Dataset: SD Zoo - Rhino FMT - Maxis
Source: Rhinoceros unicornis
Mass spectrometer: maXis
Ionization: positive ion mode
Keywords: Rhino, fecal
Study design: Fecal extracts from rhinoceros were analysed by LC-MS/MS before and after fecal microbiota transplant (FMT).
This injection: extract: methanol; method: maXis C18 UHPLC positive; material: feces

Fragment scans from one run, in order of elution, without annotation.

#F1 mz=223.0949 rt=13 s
162.994 (100), 136.931 (90), 154.942 (54), 156.975 (47), 118.921 (37), 190.963 (35), 190.990 (33), 174.985 (32), 126.973 (32), 144.983 (31), 135.000 (30), 172.952 (28), 138.968 (26), 108.962 (23), 218.985 (21), 163.994 (19), 164.993 (16), 184.969 (13), 146.985 (13), 192.986 (12), 154.967 (12), 127.974 (11), 176.911 (11), 145.984 (10), 182.965 (9), 98.978 (9), 202.979 (9), 109.964 (9)

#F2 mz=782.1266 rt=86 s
144.082 (100), 622.030 (25), 161.109 (22), 145.084 (14), 162.109 (3)

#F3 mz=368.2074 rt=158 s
368.207 (100), 223.120 (12), 83.050 (11), 232.134 (9), 268.159 (9), 152.073 (8), 306.177 (8), 209.112 (8), 84.044 (7), 131.002 (7), 237.133 (7), 140.067 (7), 206.122 (6), 130.065 (6), 236.125 (5), 149.058 (5), 359.254 (5), 198.090 (5), 101.061 (5), 250.144 (5)

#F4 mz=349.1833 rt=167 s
349.184 (100), 237.005 (8), 165.053 (8), 136.074 (7), 154.075 (7), 201.094 (7), 146.057 (7), 180.142 (7), 159.074 (7), 196.095 (7), 236.072 (7), 261.158 (6), 170.091 (6), 108.045 (6), 227.081 (6), 178.089 (6), 130.085 (6), 230.119 (6), 254.083 (6), 193.068 (5), 269.069 (5), 210.092 (5), 332.130 (5)

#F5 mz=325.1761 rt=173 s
325.175 (100), 207.115 (21), 225.124 (17), 181.097 (10), 122.061 (8), 163.091 (7), 254.082 (6), 263.112 (6), 243.073 (6), 231.062 (6), 138.092 (6), 183.054 (6), 207.036 (5), 261.075 (5), 144.079 (5), 242.078 (5), 204.111 (5), 213.056 (5), 145.066 (5), 218.075 (5), 296.127 (5), 84.080 (5), 129.100 (5)

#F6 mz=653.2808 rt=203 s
321.146 (100), 303.135 (41), 322.152 (18), 261.125 (18), 287.143 (12), 304.136 (11), 148.077 (9), 305.139 (7), 140.071 (7), 165.089 (7), 315.132 (6), 327.146 (6), 285.125 (6), 323.154 (5), 468.209 (5), 313.119 (5), 478.189 (5), 263.136 (5), 526.208 (5), 182.083 (5), 651.296 (5), 273.124 (5), 381.188 (5), 249.114 (5), 262.124 (5), 592.287 (5), 217.049 (5), 239.088 (5)

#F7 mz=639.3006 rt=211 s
452.217 (100), 311.140 (52), 339.137 (46), 453.225 (37), 621.291 (28), 313.152 (24), 478.201 (20), 619.281 (20), 312.146 (19), 313.121 (19), 337.119 (18), 182.082 (18), 164.070 (18), 166.088 (18), 454.233 (17), 289.157 (16), 287.141 (16), 305.152 (15), 174.057 (15), 340.142 (14), 311.094 (13), 622.298 (12), 315.136 (11), 480.210 (11), 357.146 (10), 479.201 (10), 342.143 (10), 307.163 (10)

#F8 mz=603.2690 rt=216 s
415.165 (100), 263.081 (54), 245.070 (38), 416.168 (20), 227.060 (20), 264.085 (6), 433.175 (6), 281.092 (4), 417.168 (4), 246.074 (4), 228.062 (2)

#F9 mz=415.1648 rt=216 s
245.070 (100), 263.080 (80), 227.060 (62), 209.049 (18), 246.074 (10), 264.083 (9), 415.160 (7), 228.065 (6), 281.094 (6), 171.034 (4), 189.044 (4), 153.023 (4), 210.054 (2)

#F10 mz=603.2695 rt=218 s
415.164 (100), 263.081 (57), 245.070 (44), 227.061 (31), 416.170 (16), 281.093 (8), 417.174 (8), 246.080 (6), 264.081 (5), 433.174 (4), 129.103 (4), 266.088 (4), 227.028 (4), 223.099 (4), 123.042 (3), 156.076 (3), 392.114 (3), 329.157 (3), 362.164 (3), 228.064 (3), 419.164 (3), 393.137 (3), 315.133 (3), 312.147 (3), 377.099 (3), 97.067 (3), 164.071 (3)

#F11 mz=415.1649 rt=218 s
245.070 (100), 263.080 (76), 227.060 (51), 246.074 (13), 228.063 (11), 209.050 (11), 413.251 (11), 281.091 (8), 264.083 (7), 412.268 (6), 415.162 (5), 223.106 (5), 123.042 (5), 261.084 (5), 413.173 (4), 107.088 (4), 215.027 (4), 191.065 (4), 157.064 (4), 239.087 (4), 258.049 (4), 283.137 (4), 339.053 (4), 214.127 (3), 154.086 (3), 163.038 (3), 175.081 (3), 214.091 (3)

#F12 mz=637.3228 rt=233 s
344.173 (100), 343.167 (34), 637.321 (31), 345.177 (19), 469.257 (16), 512.241 (11), 305.149 (10), 287.140 (8), 470.261 (6), 513.243 (4), 346.183 (3), 468.253 (3), 271.144 (2), 306.148 (2), 288.142 (2)

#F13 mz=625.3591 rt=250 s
622.029 (100), 623.032 (24), 540.007 (14), 468.251 (9), 593.334 (7), 477.989 (5), 558.019 (4), 393.971 (4), 344.175 (3), 469.254 (3), 594.339 (3), 455.987 (3), 475.996 (2), 541.010 (2), 413.980 (2)

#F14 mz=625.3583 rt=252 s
622.029 (100), 623.032 (24), 540.006 (11), 477.988 (4), 558.017 (3), 393.971 (3), 475.995 (3), 541.008 (2), 415.973 (2), 455.986 (2), 468.251 (2)

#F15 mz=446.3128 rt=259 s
160.097 (100), 136.062 (43), 446.311 (19), 332.206 (9), 443.363 (9), 142.091 (7), 365.161 (7), 155.108 (6), 193.123 (5), 161.101 (5), 147.117 (5), 444.256 (5), 201.132 (5), 101.060 (4), 314.191 (4), 180.103 (4), 208.056 (4), 135.117 (4), 355.223 (4), 173.117 (4), 137.066 (4), 236.139 (4), 402.291 (4)

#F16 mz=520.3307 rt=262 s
520.329 (100), 115.075 (10), 251.124 (10), 187.154 (8), 407.082 (8), 235.135 (7), 518.261 (7), 119.087 (7), 166.094 (7), 419.291 (7), 226.078 (6), 183.115 (6), 177.091 (6), 229.122 (6), 161.096 (6), 265.121 (6), 263.131 (6), 309.060 (6), 109.065 (6), 241.102 (5), 287.139 (5), 253.129 (5), 133.065 (5)

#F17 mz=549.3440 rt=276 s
300.184 (100), 299.177 (51), 549.346 (29), 425.267 (23), 301.188 (21), 424.260 (11), 426.273 (6), 302.188 (3)

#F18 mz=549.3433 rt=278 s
300.183 (100), 299.175 (43), 549.343 (32), 425.267 (20), 301.189 (20), 424.262 (13), 426.275 (9), 547.337 (6), 427.277 (4), 211.093 (3), 261.113 (3), 227.156 (3), 123.080 (2), 546.358 (2), 123.040 (2), 255.117 (2), 109.065 (2)

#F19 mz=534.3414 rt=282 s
534.341 (100), 488.326 (13), 137.059 (7), 531.263 (7), 532.330 (6), 137.099 (6), 285.107 (5), 291.119 (5), 175.110 (5), 237.104 (5), 266.212 (5), 187.153 (4), 532.292 (4), 121.098 (4), 385.186 (4), 97.064 (4), 107.085 (4), 259.149 (4), 489.344 (4), 517.337 (4), 243.127 (4), 267.146 (4), 400.719 (4)

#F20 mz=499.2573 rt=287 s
305.128 (100), 287.118 (59), 269.107 (29), 306.130 (13), 499.257 (13), 323.139 (12), 288.124 (8), 270.111 (6), 251.100 (4), 231.087 (4), 137.058 (4), 123.081 (3), 213.081 (3), 181.082 (3), 195.097 (3), 253.099 (3), 497.313 (3), 197.131 (3), 267.119 (3), 255.121 (2), 237.109 (2), 235.135 (2), 271.119 (2), 231.145 (2), 232.093 (2), 123.046 (2), 173.135 (2), 197.080 (2)

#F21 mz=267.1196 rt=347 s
252.090 (100), 235.087 (18), 253.092 (18), 225.080 (15), 207.065 (11), 224.074 (11), 251.084 (10), 123.082 (9), 131.001 (9), 119.083 (9), 236.086 (9), 223.084 (7), 107.087 (7), 157.019 (6), 149.018 (5), 226.254 (5)

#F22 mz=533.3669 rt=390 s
533.368 (100), 123.042 (11), 493.293 (9), 123.083 (8), 209.078 (7), 197.078 (6), 255.123 (5), 531.258 (5), 119.086 (5)

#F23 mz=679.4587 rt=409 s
679.462 (100), 677.369 (17), 137.056 (3), 361.194 (3), 423.210 (2), 329.160 (2), 401.195 (2), 123.080 (2), 248.968 (2), 677.462 (2), 211.093 (2), 351.136 (2)

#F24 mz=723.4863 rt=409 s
723.487 (100), 721.400 (12), 209.080 (4), 123.042 (3), 271.114 (3), 267.123 (3), 237.111 (3), 221.120 (3), 379.180 (3), 721.495 (3)

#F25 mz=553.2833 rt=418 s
553.279 (100), 551.266 (100), 522.229 (17), 551.353 (15), 523.231 (13), 509.253 (8), 181.082 (7), 525.301 (5), 237.114 (5), 494.232 (5), 517.322 (4), 495.249 (4), 221.114 (4), 179.069 (4), 525.246 (3), 267.118 (3), 481.279 (3), 479.285 (3), 524.246 (3), 295.150 (3), 383.180 (3), 482.248 (3), 279.154 (3), 463.219 (3), 195.099 (3), 251.089 (3), 121.064 (3), 123.045 (3)

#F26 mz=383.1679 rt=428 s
161.132 (100), 123.044 (87), 215.182 (85), 147.118 (82), 163.151 (75), 373.227 (71), 109.103 (66), 255.123 (66), 165.056 (62), 135.118 (61), 189.165 (58), 339.223 (57), 133.102 (53), 81.071 (52), 289.253 (50), 229.195 (50), 173.134 (49), 95.088 (48), 221.194 (45), 243.205 (45), 201.166 (44), 121.063 (43), 164.082 (43), 137.057 (37), 217.192 (37), 187.146 (36), 119.086 (35), 124.044 (35)

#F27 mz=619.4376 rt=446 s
619.440 (100), 540.008 (100), 477.991 (43), 558.019 (41), 475.994 (21), 393.973 (20), 413.979 (14), 455.989 (13), 415.971 (13), 331.952 (13), 351.962 (10), 541.006 (7), 457.984 (6), 289.943 (6), 395.967 (5), 349.964 (5), 311.946 (5), 291.941 (4), 125.989 (4), 290.932 (4), 391.978 (4), 371.967 (4), 496.004 (3), 494.007 (3), 288.932 (3), 204.976 (3), 329.957 (3), 310.991 (3)

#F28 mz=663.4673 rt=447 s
663.465 (100), 237.112 (9), 271.116 (8), 123.043 (5), 251.126 (5), 401.165 (4), 197.079 (4), 206.092 (4), 288.988 (4)

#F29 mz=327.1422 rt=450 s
186.222 (100), 325.162 (22), 197.082 (22), 123.041 (20), 121.062 (16), 181.083 (15), 136.050 (15), 109.101 (15), 125.035 (12)

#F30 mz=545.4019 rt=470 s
545.404 (100), 123.042 (6), 209.078 (4), 123.079 (3), 311.147 (3), 139.076 (3), 267.120 (3), 195.101 (3), 237.105 (2), 283.111 (2)

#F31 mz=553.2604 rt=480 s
553.258 (100), 237.108 (18), 551.273 (14), 419.185 (12), 123.040 (8), 295.156 (8), 195.100 (7), 137.060 (7), 179.106 (6), 163.071 (5), 311.150 (5), 197.080 (5), 219.098 (5), 181.087 (5), 307.152 (5), 193.082 (5), 309.161 (4), 223.094 (4), 308.161 (4), 535.282 (4), 551.365 (4), 211.095 (4), 363.173 (4), 180.074 (4), 550.624 (4), 179.071 (4)

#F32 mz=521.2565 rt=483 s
521.258 (100), 519.263 (24), 237.111 (15), 493.256 (14), 351.175 (9), 195.101 (8), 265.107 (6), 479.246 (6), 461.187 (5), 461.354 (5), 277.142 (5), 209.081 (5), 179.074 (5), 519.393 (5), 235.127 (5), 197.115 (5), 125.025 (4), 139.077 (4), 277.183 (4), 494.255 (4)

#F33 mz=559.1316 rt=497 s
559.131 (100), 137.059 (9), 123.042 (9), 181.085 (9), 223.090 (8), 179.070 (7), 237.110 (7), 239.092 (5), 367.209 (5), 211.094 (5), 195.100 (5), 557.256 (5), 269.139 (4), 369.186 (4), 139.072 (4), 197.079 (4), 351.184 (4), 255.121 (4), 183.065 (4), 253.105 (4), 309.175 (4), 251.125 (4), 293.182 (4), 301.218 (4), 309.128 (3), 97.068 (3), 224.099 (3), 329.142 (3)

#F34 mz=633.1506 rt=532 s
633.150 (100), 329.157 (13), 237.110 (8), 311.146 (8), 295.150 (7), 197.079 (7), 179.070 (7), 137.057 (7), 255.122 (6), 123.042 (6), 357.065 (5), 209.076 (5), 195.102 (4), 325.162 (4), 183.065 (4), 211.097 (4), 223.061 (4), 325.124 (4), 631.340 (4), 631.454 (3), 153.053 (3), 327.176 (3), 279.157 (3), 355.074 (3), 269.134 (3), 184.888 (3), 327.140 (3), 177.089 (3)

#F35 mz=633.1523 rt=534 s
633.149 (100), 137.058 (20), 329.158 (19), 181.084 (16), 195.100 (16), 197.076 (14), 631.328 (13), 295.158 (13), 123.040 (11), 313.164 (10), 631.454 (10), 253.106 (10), 235.136 (9), 237.109 (9), 211.094 (8), 179.071 (8), 311.185 (7), 193.084 (7), 327.144 (7), 325.160 (7), 183.064 (7), 239.091 (6), 251.131 (6), 314.163 (6), 209.079 (6), 323.145 (6), 121.062 (6), 368.182 (6)

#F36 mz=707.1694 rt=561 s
707.169 (100), 123.043 (7), 181.084 (6), 295.150 (6), 197.078 (5), 253.107 (5), 311.149 (4), 251.123 (4), 193.085 (3), 409.222 (3), 237.110 (3), 329.156 (3), 401.180 (3), 137.057 (3), 195.101 (3), 355.065 (3), 325.161 (3), 153.052 (3), 357.080 (3), 399.202 (3), 283.117 (3), 239.090 (3), 184.889 (2), 349.204 (2), 365.191 (2), 341.158 (2), 361.028 (2), 357.145 (2)

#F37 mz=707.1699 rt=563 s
707.171 (100), 329.160 (11), 137.056 (9), 255.123 (9), 123.042 (8), 341.154 (7), 705.383 (6), 181.085 (6), 209.079 (6), 197.081 (6), 237.111 (6), 385.183 (6), 195.101 (6), 295.152 (5), 183.064 (5), 367.173 (5), 351.180 (5), 293.125 (5), 193.084 (4), 349.205 (4), 251.122 (4), 207.102 (4), 369.188 (4), 307.149 (4), 427.226 (4), 301.055 (4), 343.018 (4), 361.166 (3)

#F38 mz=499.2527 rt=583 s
123.042 (100), 181.084 (79), 195.100 (70), 237.111 (65), 295.153 (52), 137.059 (37), 251.127 (31), 235.129 (28), 197.078 (28), 179.070 (23), 253.106 (23), 209.081 (22), 369.188 (22), 165.055 (21), 223.095 (21), 255.124 (19), 311.151 (19), 499.248 (19), 253.138 (18), 497.265 (18), 193.084 (18), 325.159 (18), 309.165 (17), 221.114 (15), 151.075 (15), 183.063 (14), 177.091 (14), 293.173 (13)

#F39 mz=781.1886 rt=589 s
781.187 (100), 197.081 (8), 137.058 (7), 295.153 (6), 237.110 (6), 179.071 (5), 193.082 (5), 211.095 (4), 311.150 (4), 421.220 (4), 403.191 (4), 253.145 (4), 216.926 (4), 309.173 (4), 251.125 (4), 441.210 (4), 367.178 (4), 423.195 (4), 379.176 (4), 397.181 (3), 382.193 (3), 385.185 (3), 779.423 (3), 355.077 (3), 323.153 (3), 226.951 (3), 328.146 (3), 387.206 (3)

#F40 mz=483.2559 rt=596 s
237.109 (100), 123.041 (47), 295.154 (36), 195.100 (30), 179.069 (23), 181.084 (22), 209.078 (22), 137.056 (20), 483.258 (20), 235.129 (19), 223.094 (19), 197.078 (19), 255.121 (18), 177.090 (17), 221.115 (16), 253.106 (15), 193.083 (15), 251.128 (14), 209.115 (13), 353.195 (13), 291.160 (12), 481.276 (12), 165.053 (11), 293.146 (11), 179.107 (11), 481.244 (11), 205.084 (10), 163.074 (10)

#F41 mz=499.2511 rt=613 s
237.110 (100), 123.042 (89), 295.154 (58), 181.083 (57), 179.067 (47), 195.098 (43), 137.057 (37), 223.096 (37), 193.083 (34), 253.143 (33), 197.077 (33), 369.189 (30), 251.124 (29), 311.146 (28), 499.250 (28), 325.168 (26), 209.078 (25), 235.129 (25), 497.270 (24), 309.166 (24), 255.120 (23), 177.089 (22), 309.132 (21), 293.136 (20), 267.123 (20), 238.113 (19), 163.072 (19), 121.062 (18)

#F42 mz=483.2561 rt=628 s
237.110 (100), 123.041 (72), 295.152 (70), 181.084 (50), 195.099 (46), 179.068 (37), 351.177 (33), 209.078 (31), 137.058 (30), 193.084 (28), 223.096 (27), 483.252 (25), 235.130 (25), 481.247 (24), 481.275 (24), 197.078 (23), 177.089 (23), 221.115 (20), 353.190 (20), 255.120 (19), 163.074 (18), 253.142 (17), 251.127 (17), 369.186 (16), 279.158 (16), 165.052 (15), 267.119 (15), 121.063 (13)

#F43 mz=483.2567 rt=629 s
237.111 (100), 123.043 (71), 181.084 (67), 295.150 (62), 195.101 (51), 193.084 (45), 209.080 (36), 235.130 (33), 251.127 (33), 483.260 (32), 179.069 (30), 481.239 (25), 481.271 (25), 223.094 (23), 293.138 (23), 353.194 (21), 209.117 (19), 177.089 (19), 179.102 (18), 137.060 (17), 255.117 (17), 251.090 (17), 163.071 (17), 279.158 (16), 180.076 (16), 197.078 (15), 249.111 (15), 207.100 (15)

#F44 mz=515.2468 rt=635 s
123.042 (100), 137.058 (80), 237.109 (65), 181.084 (51), 255.119 (40), 197.080 (38), 325.164 (33), 179.069 (30), 195.099 (30), 311.144 (29), 253.104 (29), 121.063 (29), 267.120 (28), 251.128 (26), 193.085 (23), 253.143 (22), 183.065 (21), 209.077 (20), 513.274 (20), 295.150 (19), 177.088 (18), 235.131 (18), 163.072 (16), 223.092 (14), 155.068 (14), 309.166 (14), 327.142 (14), 309.135 (14)

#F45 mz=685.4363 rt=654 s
685.436 (100), 123.042 (6), 237.111 (6), 181.084 (5), 329.159 (5), 369.188 (5), 137.057 (5), 295.151 (4), 311.147 (4), 197.078 (4), 255.120 (4), 209.078 (3), 323.143 (3), 381.185 (3), 385.186 (3), 683.360 (3), 195.099 (3), 226.952 (3), 267.121 (2), 327.137 (2), 367.177 (2), 193.084 (2), 269.139 (2), 179.104 (2), 216.925 (2), 341.157 (2), 379.178 (2), 179.071 (2)

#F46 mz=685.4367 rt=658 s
685.436 (100), 237.110 (2), 123.042 (2), 181.083 (2), 195.100 (2), 209.077 (2), 137.059 (1), 369.189 (1), 226.953 (1), 255.123 (1), 295.153 (1), 329.161 (1), 381.190 (1), 385.187 (1), 341.159 (1), 179.068 (1), 311.148 (1), 267.121 (1), 197.079 (1), 211.094 (1), 683.357 (1), 269.135 (1), 253.106 (1), 323.149 (1), 325.158 (1), 309.169 (1), 223.095 (1), 193.083 (1)

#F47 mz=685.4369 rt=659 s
685.437 (100), 237.112 (3), 295.151 (2), 123.042 (2), 137.057 (2), 369.192 (2), 255.121 (2), 216.922 (2), 197.078 (2), 209.079 (2), 181.086 (2), 323.149 (1), 183.064 (1), 325.161 (1), 311.145 (1), 385.188 (1), 193.085 (1), 195.098 (1), 223.095 (1), 329.159 (1), 381.188 (1), 226.954 (1), 309.166 (1), 221.116 (1), 341.153 (1), 683.432 (1), 683.327 (1), 367.174 (1)

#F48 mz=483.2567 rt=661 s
237.111 (100), 123.042 (67), 295.153 (45), 179.069 (35), 195.099 (35), 181.084 (34), 193.084 (25), 209.078 (24), 235.131 (23), 481.279 (22), 223.097 (22), 481.242 (21), 253.106 (20), 221.116 (19), 483.252 (18), 197.077 (18), 177.089 (17), 239.123 (16), 251.125 (16), 267.120 (14), 293.138 (13), 351.181 (12), 179.106 (12), 253.140 (12), 353.193 (12), 137.057 (11), 121.063 (11), 238.114 (11)

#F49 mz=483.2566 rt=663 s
237.111 (100), 295.153 (71), 123.043 (68), 195.100 (62), 181.084 (51), 179.069 (42), 235.132 (40), 193.084 (39), 351.181 (35), 137.057 (34), 483.260 (30), 293.138 (28), 197.078 (26), 253.139 (26), 223.096 (26), 209.077 (25), 353.194 (25), 481.274 (23), 177.090 (21), 251.130 (20), 121.063 (19), 205.083 (18), 481.247 (17), 277.143 (17), 179.103 (17), 183.062 (16), 255.123 (16), 221.116 (15)

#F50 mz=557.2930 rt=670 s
237.109 (100), 123.042 (96), 195.099 (79), 181.084 (64), 295.153 (63), 311.147 (50), 158.965 (45), 223.094 (44), 179.068 (44), 137.057 (42), 555.276 (42), 255.120 (41), 557.292 (41), 193.085 (39), 555.315 (38), 251.128 (37), 235.133 (36), 197.078 (35), 253.106 (31), 183.064 (31), 209.079 (30), 221.116 (26), 253.140 (26), 211.093 (25), 121.063 (23), 216.924 (23), 163.073 (23), 329.157 (23)

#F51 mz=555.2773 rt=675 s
237.111 (100), 123.042 (87), 181.084 (69), 295.152 (56), 311.147 (51), 195.099 (47), 137.059 (36), 197.079 (34), 235.131 (33), 209.078 (30), 158.966 (30), 251.127 (26), 555.275 (25), 163.073 (25), 253.104 (24), 351.179 (24), 193.083 (23), 179.069 (23), 226.952 (22), 293.138 (22), 216.921 (22), 553.288 (21), 223.093 (21), 253.140 (19), 255.123 (17), 211.095 (17), 309.169 (17), 307.154 (16)
